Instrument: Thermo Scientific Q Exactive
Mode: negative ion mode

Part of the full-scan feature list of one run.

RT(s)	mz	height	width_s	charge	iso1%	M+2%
946	235.181	3.5e4	2	-	-	-
946	132.057	3.4e4	7	-	-	-
946	116.973	3.0e4	6	-	-	-
948	97.001	1.2e5	6	-	-	-
949	92.034	7.8e4	2	-	-	-
949	118.051	7.7e4	3	-	-	-
949	78.982	2.9e4	4	-	-	-
950	94.951	4.3e4	9	-	-	-
951	293.997	6.1e4	101	-	-	-
952	76.970	1.4e5	16	-	-	-
952	173.957	3.8e4	5	-	-	-
952	96.960	2.9e5	8	-	-	-
954	155.063	7.1e4	19	-	-	-
954	98.974	6.8e4	61	-	-	-
955	294.993	2.5e5	107	-	-	-
956	173.957	4.4e4	3	-	-	-
957	96.960	3.0e5	4	-	-	-
957	96.939	1.0e5	17	-	-	-
957	154.941	7.1e4	7	-	-	-
957	190.935	3.6e4	37	-	-	-
960	95.011	4.9e4	17	-	-	-
960	94.951	4.5e4	10	-	-	-
963	96.960	3.1e5	15	-	-	-
963	173.957	3.9e4	6	-	-	-
964	155.064	7.3e4	17	-	-	-
965	140.964	1.0e5	3	-	-	-
965	190.936	2.8e4	6	-	-	-
966	141.071	1.1e5	14	-	-	-
967	116.035	1.0e5	2	-	-	-
967	121.073	7.7e4	3	-	-	-
967	118.051	7.4e4	4	-	-	-
967	92.034	7.2e4	2	-	-	-
967	120.988	6.4e4	5	-	-	-
967	130.051	5.9e4	2	-	-	-
967	123.036	4.3e4	4	-	-	-
967	77.015	4.2e4	6	-	-	-
967	173.957	4.4e4	6	-	-	-
967	278.921	3.5e4	142	-	-	-
969	157.006	9.2e4	42	-	-	-
970	140.963	1.1e5	8	-	-	-
970	96.939	9.8e4	8	-	-	-
970	154.940	7.8e4	17	-	-	-
970	94.951	5.1e4	11	-	-	-
970	269.212	7.6e4	4	-	-	-
972	141.070	1.1e5	12	-	-	-
972	97.000	9.3e4	11	-	-	-
972	155.063	7.8e4	15	-	-	-
973	173.957	4.0e4	3	-	-	-
977	96.960	2.7e5	6	-	-	-
978	95.010	5.0e4	18	-	-	-
979	173.957	5.0e4	12	-	-	-
980	96.960	2.5e5	6	-	-	-
980	116.035	8.2e4	3	-	-	-
980	92.034	7.6e4	2	-	-	-
980	390.294	7.3e4	56	-	-	-
980	77.015	5.1e4	5	-	-	-
981	111.020	3.2e5	2	-	-	-
981	130.061	2.3e5	2	-	-	-
981	105.017	1.2e5	3	-	-	-
981	124.052	1.0e5	2	1	18	-
981	164.072	8.4e4	3	-	-	-
981	118.051	7.7e4	2	-	-	-
981	124.040	7.6e4	2	-	-	-
981	145.087	7.3e4	4	-	-	-
981	104.021	6.6e4	2	-	-	-
981	346.260	6.2e4	3	-	-	-
981	165.078	5.0e4	2	-	-	-
981	191.113	4.5e4	2	-	-	-
981	125.036	3.8e4	4	-	-	-
981	165.038	3.7e4	3	-	-	-
981	144.067	3.6e4	6	-	-	-
981	235.181	3.5e4	3	-	-	-
981	155.083	3.2e4	6	-	-	-
981	165.067	3.1e4	4	-	-	-
981	215.051	3.1e4	5	-	-	-
981	138.067	3.0e4	4	-	-	-
981	187.134	2.8e4	6	-	-	-
981	269.212	1.0e5	3	-	-	-
981	224.166	7.7e4	3	-	-	-
981	297.243	7.4e4	3	-	-	-
981	99.047	6.6e4	3	-	-	-
981	271.228	6.5e4	3	-	-	-
981	213.150	6.2e4	6	-	-	-
981	144.045	6.0e4	4	-	-	-
981	158.082	4.0e4	6	-	-	-
981	352.213	3.5e4	3	-	-	-
981	172.098	3.4e4	5	-	-	-
981	255.197	3.0e4	10	-	-	-
981	299.259	3.0e4	4	-	-	-
981	201.150	2.9e4	11	-	-	-
981	161.063	2.8e4	9	-	-	-
982	154.941	7.5e4	10	-	-	-
984	96.939	8.5e4	2	-	-	-
984	154.940	7.8e4	2	-	-	-
985	140.964	1.1e5	11	-	-	-
987	96.960	2.6e5	4	-	-	-
989	141.071	9.9e4	3	-	-	-
990	97.000	8.9e4	13	-	-	-
990	155.064	7.9e4	9	-	-	-
990	121.073	6.0e4	3	-	-	-
990	141.070	1.1e5	4	-	-	-
991	96.960	2.7e5	82	-	-	-
991	95.010	5.2e4	13	-	-	-
993	154.940	8.3e4	5	-	-	-
993	173.957	5.8e4	9	-	-	-
993	190.935	3.0e4	79	-	-	-
993	140.963	1.1e5	5	-	-	-
993	96.939	8.1e4	5	-	-	-
996	96.939	8.2e4	5	-	-	-
996	154.940	7.8e4	5	-	-	-
997	94.951	5.5e4	5	-	-	-
1000	141.071	1.1e5	8	-	-	-
1000	155.064	7.8e4	8	-	-	-
1000	97.000	7.7e4	8	-	-	-
1001	140.963	1.1e5	5	-	-	-
1002	94.951	5.9e4	11	-	-	-
1004	140.964	1.1e5	16	-	-	-
1005	94.951	5.6e4	3	-	-	-
1007	120.038	1.6e5	2	-	-	-
1009	140.986	2.9e4	175	-	-	-
1011	141.071	9.9e4	9	-	-	-
1011	97.000	7.6e4	7	-	-	-
1013	120.988	7.9e4	2	-	-	-
1013	154.941	7.6e4	6	-	-	-
1013	92.034	7.3e4	2	-	-	-
1013	96.939	7.2e4	6	-	-	-
1013	121.073	5.0e4	20	-	-	-
1013	98.967	2.8e4	18	-	-	-
1018	97.001	6.8e4	9	-	-	-
1019	94.951	5.9e4	14	-	-	-
1020	130.061	1.9e5	2	-	-	-
1020	116.035	9.3e4	2	-	-	-
1020	92.034	6.2e4	2	-	-	-
1020	346.260	5.4e4	14	-	-	-
1020	165.078	3.6e4	7	-	-	-
1020	175.118	3.3e4	8	-	-	-
1021	155.064	7.3e4	9	-	-	-
1022	135.045	1.2e5	100	-	-	-
1022	269.212	9.6e4	5	-	-	-
1022	164.072	7.9e4	5	-	-	-
1022	224.166	6.7e4	4	-	-	-
1022	99.047	5.7e4	3	-	-	-
1022	271.228	5.5e4	4	-	-	-
1022	137.072	3.0e4	9	-	-	-
1022	201.150	3.0e4	7	-	-	-
1024	173.957	7.6e4	32	-	-	-
1025	140.963	1.1e5	6	-	-	-
1025	154.940	8.1e4	6	-	-	-
1025	96.939	7.5e4	7	-	-	-
1025	94.951	6.2e4	6	-	-	-
1026	111.057	2.9e4	9	-	-	-
1027	141.070	1.1e5	15	-	-	-
1027	95.010	6.3e4	9	-	-	-
1033	155.063	8.6e4	15	-	-	-
1034	118.993	5.0e4	4	-	-	-
1034	119.076	4.4e4	4	-	-	-
1034	77.015	3.0e4	7	-	-	-
1034	111.020	2.6e5	4	-	-	-
1039	98.974	4.9e4	30	-	-	-
1040	141.071	1.0e5	4	-	-	-
1040	97.000	6.9e4	16	-	-	-
1040	95.011	6.1e4	19	-	-	-
1041	188.905	4.0e4	135	-	-	-
1043	173.957	8.7e4	19	-	-	-
1043	115.004	3.2e4	11	-	-	-
1044	195.906	3.3e5	35	1	10	-
1044	196.902	4.4e4	40	-	-	-
1045	192.911	1.0e5	34	-	-	-
1045	138.971	6.5e4	131	-	-	-
1045	273.883	3.1e4	28	-	-	-
1045	272.883	1.3e5	32	-	-	-
1045	98.974	4.0e4	10	-	-	-
1046	196.905	3.7e4	27	-	-	-
1047	140.963	9.9e4	12	-	-	-
1047	96.939	6.6e4	12	-	-	-
1048	119.077	4.1e4	4	-	-	-
1048	118.051	2.9e4	4	-	-	-
1049	140.964	1.1e5	9	-	-	-
1049	154.940	9.0e4	8	-	-	-
1049	96.939	7.2e4	8	-	-	-
1050	97.000	6.7e4	13	-	-	-
1051	236.953	1.5e5	74	-	-	-
1052	98.974	3.8e4	3	-	-	-
1054	125.036	4.3e4	17	-	-	-
1055	124.052	1.2e5	3	-	-	-
1055	269.212	8.2e4	4	-	-	-
1055	271.228	6.7e4	3	-	-	-
1055	164.072	6.3e4	4	-	-	-
1055	297.243	6.0e4	4	-	-	-
1055	158.082	4.1e4	4	-	-	-
1055	144.067	3.6e4	4	-	-	-
1055	172.098	3.1e4	4	-	-	-
1055	154.939	7.8e4	12	-	-	-
1055	95.976	6.5e4	126	-	-	-
1056	313.931	8.8e4	51	-	-	-
1056	278.000	7.7e4	61	-	-	-
1056	157.006	9.9e4	81	-	-	-
1058	197.093	2.9e4	12	-	-	-
1060	95.010	5.6e4	3	-	-	-
1060	208.935	5.5e4	52	-	-	-
1061	130.061	2.1e5	2	-	-	-
1061	124.052	1.1e5	6	-	-	-
1061	151.061	8.7e4	147	-	-	-
1061	92.034	8.3e4	2	-	-	-
1061	120.988	7.9e4	2	-	-	-
1061	346.260	6.2e4	6	-	-	-
1061	191.113	6.0e4	2	-	-	-
1061	130.051	5.8e4	2	-	-	-
1061	118.051	5.7e4	2	-	-	-
1061	77.015	4.5e4	6	-	-	-
1061	121.073	4.0e4	4	-	-	-
1061	196.073	3.5e4	5	-	-	-
1061	138.067	2.9e4	16	-	-	-
1062	140.964	8.5e4	6	-	-	-
1062	154.941	7.9e4	6	-	-	-
1062	96.939	4.6e4	6	-	-	-
1063	237.950	6.4e4	55	-	-	-
1065	97.000	4.3e4	11	-	-	-
1065	165.041	2.9e4	4	-	-	-
1067	141.071	1.0e5	26	-	-	-
1067	271.228	4.8e4	2	-	-	-
1069	157.976	4.7e4	121	-	-	-
1069	155.063	1.1e5	11	-	-	-
1070	95.010	8.4e4	16	-	-	-
1070	200.023	3.8e4	68	-	-	-
1071	174.955	7.7e4	77	-	-	-
1073	459.327	1.8e5	8	1	32	-
1073	155.947	4.5e4	38	-	-	-
1073	232.925	3.5e4	112	-	-	-
1073	166.984	1.7e5	164	-	-	-
1073	519.348	6.8e4	7	1	42	-
1073	522.322	5.4e4	7	-	-	-
1075	227.005	4.5e4	162	-	-	-
1076	76.970	2.6e5	113	-	-	-
1076	232.979	1.8e5	86	-	-	-
1076	136.991	1.7e5	211	-	-	-
1076	173.957	1.2e5	53	1	15	-
1076	213.964	3.5e4	129	-	-	-
1077	140.964	8.1e4	13	-	-	-
1077	336.898	6.0e4	55	1	26	-
1079	154.940	1.0e5	13	-	-	-
1080	156.998	3.2e5	201	-	-	-
1081	155.064	1.1e5	13	-	-	-
1081	141.071	7.4e4	14	-	-	-
1082	95.980	3.1e5	161	-	-	-
1082	96.977	2.1e5	127	-	-	-
1082	95.010	8.5e4	16	-	-	-
1083	196.994	1.1e5	56	-	-	-
1083	94.951	8.5e4	7	-	-	-
1084	154.939	8.5e4	4	-	-	-
1085	96.985	4.7e4	40	-	-	-
1085	430.390	1.9e5	15	1	25	-
1087	402.359	8.2e4	12	1	23	-
1087	154.940	9.1e4	4	-	-	-
1089	155.064	7.3e4	4	-	-	-
1089	95.011	5.3e4	4	-	-	-
1090	154.940	8.6e4	4	-	-	-
1090	140.963	6.9e4	8	-	-	-
1091	94.951	5.5e4	8	-	-	-
1091	141.069	3.6e4	4	-	-	-
1092	154.939	7.9e4	6	-	-	-
1093	258.975	3.2e4	85	-	-	-
1094	155.063	8.3e4	8	-	-	-
1094	141.070	6.6e4	16	-	-	-
1094	95.010	5.9e4	8	-	-	-
1094	380.905	4.7e4	64	-	-	-
1094	114.936	8.1e4	15	-	-	-
1096	155.064	7.5e4	4	-	-	-
1096	95.011	5.5e4	4	-	-	-
1097	140.964	4.7e4	3	-	-	-
1097	94.951	4.3e4	3	-	-	-
1098	83.001	3.1e4	9	-	-	-
1099	140.963	6.1e4	12	-	-	-
1103	141.071	6.1e4	10	-	-	-
1104	154.940	7.7e4	7	-	-	-
1104	94.951	6.1e4	6	-	-	-
1106	197.958	4.9e4	109	-	-	-
1109	140.964	5.3e4	6	-	-	-
1109	83.001	3.6e4	6	-	-	-
1110	155.064	7.2e4	6	-	-	-
1110	141.071	5.5e4	7	-	-	-
1111	154.941	6.6e4	6	-	-	-
1113	83.049	3.6e4	11	-	-	-
1114	248.973	4.6e4	60	-	-	-
1115	94.951	6.2e4	11	-	-	-
1115	154.940	7.4e4	8	-	-	-
1117	301.932	3.7e4	74	-	-	-
1118	276.932	1.2e5	109	-	-	-
1120	302.928	6.8e4	87	-	-	-
1121	141.070	5.1e4	7	-	-	-
1122	140.964	4.9e4	13	-	-	-
1123	83.001	3.7e4	8	-	-	-
1126	95.010	5.8e4	22	-	-	-
1128	95.011	4.6e4	4	-	-	-
1144	155.063	5.4e4	6	-	-	-
1148	140.963	6.6e4	8	-	-	-
1148	83.001	4.5e4	10	-	-	-
1153	140.964	5.2e4	3	-	-	-
1153	154.941	4.0e4	3	-	-	-
1153	83.001	3.3e4	3	-	-	-
1153	94.951	3.0e4	4	-	-	-
1160	140.964	6.7e4	4	-	-	-
1160	154.941	4.4e4	4	-	-	-
1162	141.070	7.3e4	8	-	-	-
1162	83.049	4.5e4	46	-	-	-
1164	154.940	4.7e4	24	-	-	-
1169	173.957	3.2e4	4	-	-	-
1170	140.963	7.8e4	10	-	-	-
1171	141.071	6.7e4	4	-	-	-
1174	173.957	3.5e4	6	-	-	-
1174	141.071	7.9e4	4	-	-	-
1178	140.963	8.4e4	11	-	-	-
1180	83.050	3.0e4	7	-	-	-
1182	141.070	8.5e4	8	-	-	-
1197	140.963	9.5e4	16	-	-	-
